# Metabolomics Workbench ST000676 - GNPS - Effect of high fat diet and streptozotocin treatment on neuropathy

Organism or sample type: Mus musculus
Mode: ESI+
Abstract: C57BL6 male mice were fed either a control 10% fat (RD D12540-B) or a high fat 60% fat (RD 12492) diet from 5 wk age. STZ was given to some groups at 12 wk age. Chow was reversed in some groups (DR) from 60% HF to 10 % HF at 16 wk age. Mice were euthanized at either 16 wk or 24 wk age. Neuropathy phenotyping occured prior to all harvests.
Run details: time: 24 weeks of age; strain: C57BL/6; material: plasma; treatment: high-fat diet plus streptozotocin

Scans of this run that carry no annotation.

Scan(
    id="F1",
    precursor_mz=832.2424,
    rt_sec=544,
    masses=[832.2396,355.0701,281.0505,773.5084,649.5159,503.1080,429.0843,221.0836,577.1268,184.0714,415.0327,341.0154,266.9995,295.1030],
    heights=[1000,168,53,43,36,26,24,23,19,17,15,13,10,6]
)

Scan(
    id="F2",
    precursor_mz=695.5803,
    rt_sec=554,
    masses=[695.5794,580.5396,369.3516,327.2383],
    heights=[1000,962,330,54]
)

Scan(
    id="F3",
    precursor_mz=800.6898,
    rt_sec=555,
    masses=[800.6782,392.2867,680.6230,393.2917,740.6414,391.2879,88.1113,682.6337,184.0713,391.2688,149.0218,696.5967,757.5198,279.1572],
    heights=[1000,188,137,135,109,85,83,70,62,33,33,29,23,23]
)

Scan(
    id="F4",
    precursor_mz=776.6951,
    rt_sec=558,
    masses=[776.6870,640.6304,88.1120,675.6722,759.7256,119.0258,360.3504,680.6182,716.5696,658.6449],
    heights=[1000,669,155,135,57,46,45,36,27,25]
)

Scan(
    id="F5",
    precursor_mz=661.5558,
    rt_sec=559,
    masses=[643.6370,369.3522,661.5615,301.1432,293.2173,383.1437,641.6376,363.3634,641.6055,362.3562,429.3786,383.3333,361.3531],
    heights=[1000,548,391,150,95,45,45,45,41,41,36,34,31]
)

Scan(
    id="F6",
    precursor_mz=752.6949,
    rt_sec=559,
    masses=[752.6899,88.1117,611.5460,467.3602,711.3676,637.5473,74.0981,717.7569,369.3655,362.2955,634.5253],
    heights=[1000,219,24,21,19,18,16,13,12,11,9]
)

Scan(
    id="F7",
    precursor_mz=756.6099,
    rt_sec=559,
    masses=[756.6110,696.5881,337.2409,397.2908],
    heights=[1000,314,156,12]
)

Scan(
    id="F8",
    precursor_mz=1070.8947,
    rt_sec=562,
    masses=[1070.8912,680.6234,413.2664,663.4481],
    heights=[1000,623,559,31]
)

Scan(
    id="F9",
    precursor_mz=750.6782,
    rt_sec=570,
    masses=[750.6761,88.1124,748.2775,715.5887],
    heights=[1000,176,6,6]
)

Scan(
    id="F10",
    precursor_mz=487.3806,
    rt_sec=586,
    masses=[487.3826,427.3582,445.3631,203.1048,231.1348,165.0878,97.0742,429.3736,217.1189,301.1341,175.0754,175.1453,177.0971,399.3633],
    heights=[1000,570,491,159,116,116,84,77,68,60,55,55,54,42]
)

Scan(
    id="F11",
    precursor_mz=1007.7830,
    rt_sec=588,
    masses=[1007.7846,947.7155,949.7217,990.8687,59.0619,922.6963,947.5231],
    heights=[1000,172,139,49,26,8,6]
)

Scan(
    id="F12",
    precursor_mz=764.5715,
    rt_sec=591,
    masses=[764.5693,579.5350,617.1848,102.1275,371.3564,616.1733,370.3571,663.4600,327.2969,413.2660,88.1134,682.6281,623.5068],
    heights=[1000,379,132,72,26,17,17,16,15,15,14,12,11]
)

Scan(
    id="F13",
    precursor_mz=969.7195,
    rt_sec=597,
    masses=[624.5089,648.5105,623.5059,650.5246,952.7500,647.5058,649.5206,672.5103,670.4946,337.2754,339.2896,966.6722,671.5004,340.2939],
    heights=[1000,662,632,551,541,360,275,159,122,112,110,102,67,58]
)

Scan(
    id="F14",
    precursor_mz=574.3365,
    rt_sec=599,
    masses=[279.1588,205.0851,149.0223,296.1858],
    heights=[1000,339,335,34]
)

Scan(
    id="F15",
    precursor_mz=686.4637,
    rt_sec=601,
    masses=[391.2829,279.1582,149.0213,205.0832,686.4603,167.0321,408.3178,261.1507],
    heights=[1000,328,284,102,80,67,34,32]
)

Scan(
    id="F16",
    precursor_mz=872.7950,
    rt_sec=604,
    masses=[575.4959,855.7376,574.4920,599.4977,601.5114,577.5109,600.5071,576.5076,573.4860,598.4927,837.7258,572.4768,597.4889,603.5266],
    heights=[1000,977,873,559,557,495,470,468,394,381,128,114,102,92]
)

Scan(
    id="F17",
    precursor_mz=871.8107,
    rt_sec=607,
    masses=[576.5062,854.7338,598.4919,574.4916,575.5032,597.4884,573.4885,600.5074,836.7228,572.4766,261.2208,578.5222,599.5038,313.2737],
    heights=[1000,858,793,683,664,427,408,218,153,125,113,104,100,72]
)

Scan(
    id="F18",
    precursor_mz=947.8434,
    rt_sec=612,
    masses=[626.5250,602.5242,625.5208,930.7675,601.5215,648.5089,650.5256,339.2903,647.5069,624.5117,649.5217,340.2949,628.5393,287.2373],
    heights=[1000,736,632,617,490,372,216,197,171,144,109,105,95,88]
)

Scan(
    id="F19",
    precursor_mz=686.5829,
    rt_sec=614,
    masses=[391.2838,369.3493,279.1595,149.0221,365.3202,205.0833,167.0338,367.3337,408.3075],
    heights=[1000,521,310,256,79,64,64,51,35]
)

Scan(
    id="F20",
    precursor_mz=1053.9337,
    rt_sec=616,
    masses=[1053.9338,184.0721,769.6578,685.4906,877.7338,663.5042,663.4794,903.7471,687.5098,355.0747,687.4783],
    heights=[1000,102,19,17,10,10,9,8,6,6,5]
)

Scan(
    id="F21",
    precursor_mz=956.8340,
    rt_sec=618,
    masses=[102.1276,652.6464],
    heights=[1000,41]
)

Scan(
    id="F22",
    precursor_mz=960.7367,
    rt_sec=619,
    masses=[878.7311,615.5346,943.7887,925.7975,639.5379,902.7311,647.5021,877.7296,942.8550,613.5268,673.5153,663.5366],
    heights=[1000,230,207,106,70,52,50,49,42,36,34,31]
)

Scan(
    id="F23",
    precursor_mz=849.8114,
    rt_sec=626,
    masses=[576.5069,575.5034,552.5066,551.5037,550.4916,578.5225,549.4894,577.5201,604.5403,832.7468,548.4716],
    heights=[1000,662,623,376,277,267,159,128,76,53,31]
)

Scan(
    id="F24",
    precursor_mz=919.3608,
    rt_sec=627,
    masses=[919.3573,614.8956,613.8916,615.9044,612.8895,916.4226],
    heights=[1000,802,644,185,121,40]
)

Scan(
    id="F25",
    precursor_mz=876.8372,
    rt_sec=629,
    masses=[603.5267,577.5117,602.5228,576.5078,579.5253,578.5225,859.7684,575.5031,601.5200,605.5414,604.5382,841.7585,873.9908,263.2359],
    heights=[1000,992,890,866,832,787,352,323,281,79,60,59,57,41]
)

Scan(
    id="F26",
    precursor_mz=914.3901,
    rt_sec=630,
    masses=[610.8734,609.8670,611.8793,612.8861,613.8914,608.8610,614.8925,911.4082],
    heights=[1000,922,827,536,247,126,43,32]
)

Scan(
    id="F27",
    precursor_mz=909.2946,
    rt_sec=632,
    masses=[909.2987,605.8414,607.8570,606.8436,604.8344,609.8698,608.8622,611.8839,610.8660,612.8980,610.8905,625.5170,627.5453,606.5292],
    heights=[1000,111,108,98,88,73,72,43,37,34,25,16,15,8]
)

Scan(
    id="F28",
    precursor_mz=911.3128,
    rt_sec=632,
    masses=[911.3134,607.8517,606.8465,608.8626,609.8602,610.8716,611.8795,612.8821,613.9016,605.8354,908.3600,908.4022],
    heights=[1000,176,159,155,122,82,61,33,15,6,6,6]
)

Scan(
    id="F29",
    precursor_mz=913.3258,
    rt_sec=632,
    masses=[913.3254,609.8680,610.8730,608.8606,611.8782,612.8843,613.8888,607.8578,591.5369,894.8735,592.5426],
    heights=[1000,241,201,198,133,76,36,24,16,13,12]
)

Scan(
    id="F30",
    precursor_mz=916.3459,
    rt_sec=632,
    masses=[916.3415,611.8792,612.8864,613.8915,610.8743,614.8954],
    heights=[1000,470,422,184,54,21]
)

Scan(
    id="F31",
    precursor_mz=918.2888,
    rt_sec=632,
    masses=[613.8928,614.8988,612.8871],
    heights=[1000,192,190]
)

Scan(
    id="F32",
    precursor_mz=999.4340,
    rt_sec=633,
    masses=[999.4393,102.1255,931.7761,721.5561,720.5680,88.1127,931.8330,103.1301],
    heights=[1000,233,89,59,59,38,22,7]
)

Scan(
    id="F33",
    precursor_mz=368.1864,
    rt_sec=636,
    masses=[88.1119,89.1149,90.1166,351.2357,102.1295,102.0916,243.2037,323.3082,229.1896,280.1000],
    heights=[1000,472,85,55,48,45,40,37,35,35]
)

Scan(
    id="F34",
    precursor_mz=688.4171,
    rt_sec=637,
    masses=[369.3525,367.3372,653.4679,161.1319],
    heights=[1000,71,42,36]
)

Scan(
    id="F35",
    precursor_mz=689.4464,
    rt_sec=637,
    masses=[369.3509,370.3560,673.6017,672.5731,243.2136],
    heights=[1000,290,53,39,33]
)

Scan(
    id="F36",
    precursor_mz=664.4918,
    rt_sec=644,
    masses=[369.3506,629.5364,367.3364,647.5340,496.2676,608.4014,377.2491,646.5681,135.1101,161.1390],
    heights=[1000,275,88,88,77,71,45,44,40,36]
)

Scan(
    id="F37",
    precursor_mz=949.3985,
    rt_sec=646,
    masses=[949.4101,644.9470,612.8887,645.9495,613.8955,301.1412,643.9467,671.5823,627.5322,646.9670,603.5384,631.5883,631.5755],
    heights=[1000,308,139,135,75,62,26,21,20,13,12,12,10]
)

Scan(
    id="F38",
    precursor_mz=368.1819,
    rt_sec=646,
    masses=[88.1126,89.1160,323.3201,90.1189,351.2326,199.9587],
    heights=[1000,444,72,66,42,38]
)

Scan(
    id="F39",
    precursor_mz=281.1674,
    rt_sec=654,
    masses=[151.0275,150.0260,149.0223,281.1643,207.0916,206.0889,205.0842,122.0303,123.0334,121.0290],
    heights=[1000,819,583,238,170,75,38,35,34,31]
)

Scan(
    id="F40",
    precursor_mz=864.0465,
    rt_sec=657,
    masses=[564.5411,563.5374,604.5466,603.5334,590.5588,589.5512,846.8272,566.5543,592.5853,846.7971,828.8510],
    heights=[1000,417,114,85,79,64,56,52,45,41,33]
)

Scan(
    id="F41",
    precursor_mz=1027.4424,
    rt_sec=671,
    masses=[1027.4351,634.9367,633.9325,635.9362,760.0228,902.3385,997.7887,616.9230],
    heights=[1000,707,127,102,89,50,33,29]
)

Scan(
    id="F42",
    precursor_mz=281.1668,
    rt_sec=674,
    masses=[151.0277,150.0263,149.0226,281.1647,207.0917,206.0892,121.0286,123.0333,205.0900],
    heights=[1000,796,541,247,182,73,38,36,31]
)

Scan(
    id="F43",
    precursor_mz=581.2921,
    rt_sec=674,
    masses=[302.1446,303.1452,301.1422,476.2206],
    heights=[1000,834,703,65]
)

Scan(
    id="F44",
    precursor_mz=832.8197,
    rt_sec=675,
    masses=[832.8190,535.5489,559.5450,561.5618,773.5190,533.5248,649.5154,649.5388,503.4877,772.9375,815.8165,184.0728,239.2350,263.2379],
    heights=[1000,442,338,195,122,78,67,35,27,23,23,22,20,18]
)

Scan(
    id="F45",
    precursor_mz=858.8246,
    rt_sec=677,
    masses=[858.8141,561.5632,559.5444,563.5767,841.8011,557.5281,585.5641,587.5844,535.5436,793.5443,763.5120,799.5267,529.5034,675.5449],
    heights=[1000,154,104,90,28,27,27,18,13,12,10,8,6,6]
)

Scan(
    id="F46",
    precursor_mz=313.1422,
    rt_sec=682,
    masses=[149.0214,91.0532,313.1468,205.0866,269.0343,226.9891,105.0263,271.1564,244.9575,296.2259,281.2421,187.0222,212.1216,296.1877],
    heights=[1000,594,434,371,268,232,202,197,101,67,65,58,57,56]
)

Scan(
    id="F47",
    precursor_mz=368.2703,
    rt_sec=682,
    masses=[88.1114,368.2674,89.1150,90.1178,199.9636,302.1470],
    heights=[1000,545,478,64,36,32]
)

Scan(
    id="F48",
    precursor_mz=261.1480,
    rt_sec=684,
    masses=[98.9746,158.9955,200.9412,139.9949,243.1451,226.1794,203.0303,201.0002,102.1272,159.9965,142.0910,140.9779,201.0092,160.9889],
    heights=[1000,337,216,180,178,172,163,162,154,145,136,136,108,48]
)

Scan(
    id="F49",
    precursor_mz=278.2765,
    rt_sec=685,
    masses=[149.0220,205.0856,158.0116,98.9734,121.0279],
    heights=[1000,202,166,85,37]
)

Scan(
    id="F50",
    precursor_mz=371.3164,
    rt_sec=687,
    masses=[268.9777,129.0540,166.9496,241.1792,244.9947,88.1117,354.3428,111.0420,164.9527,284.9499,259.1954,147.0659,59.0662,163.1453],
    heights=[1000,414,239,113,111,101,98,89,89,88,83,83,77,74]
)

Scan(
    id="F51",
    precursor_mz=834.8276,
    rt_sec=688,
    masses=[834.8241,561.5635,535.5474,563.5761,533.5291,184.0721,817.8002,775.5420,651.5320,731.0476],
    heights=[1000,362,343,180,82,72,23,20,17,13]
)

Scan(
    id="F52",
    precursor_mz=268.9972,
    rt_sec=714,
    masses=[166.9510,186.9938,104.9915,251.9682,211.0002,164.9518,194.9565,251.1994,147.0009,184.9616,252.1861,128.9527,210.1642],
    heights=[1000,696,498,276,156,107,69,67,64,53,39,37,32]
)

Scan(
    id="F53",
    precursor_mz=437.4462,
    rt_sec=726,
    masses=[377.1267,88.1118,261.0420,437.4475,217.0514,378.1310,377.2437,350.3419,235.0641,279.0546,301.1383,377.2072,392.2903],
    heights=[1000,365,349,307,160,95,63,58,46,42,42,42,39]
)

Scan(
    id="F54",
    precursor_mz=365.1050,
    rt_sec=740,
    masses=[320.2949,320.9764,149.0225,263.0167,88.1128,279.1596,330.2563,128.9546,278.9281,203.0556,244.9185,238.9787,205.0858,304.9536],
    heights=[1000,208,183,163,105,83,76,61,57,52,48,48,35,35]
)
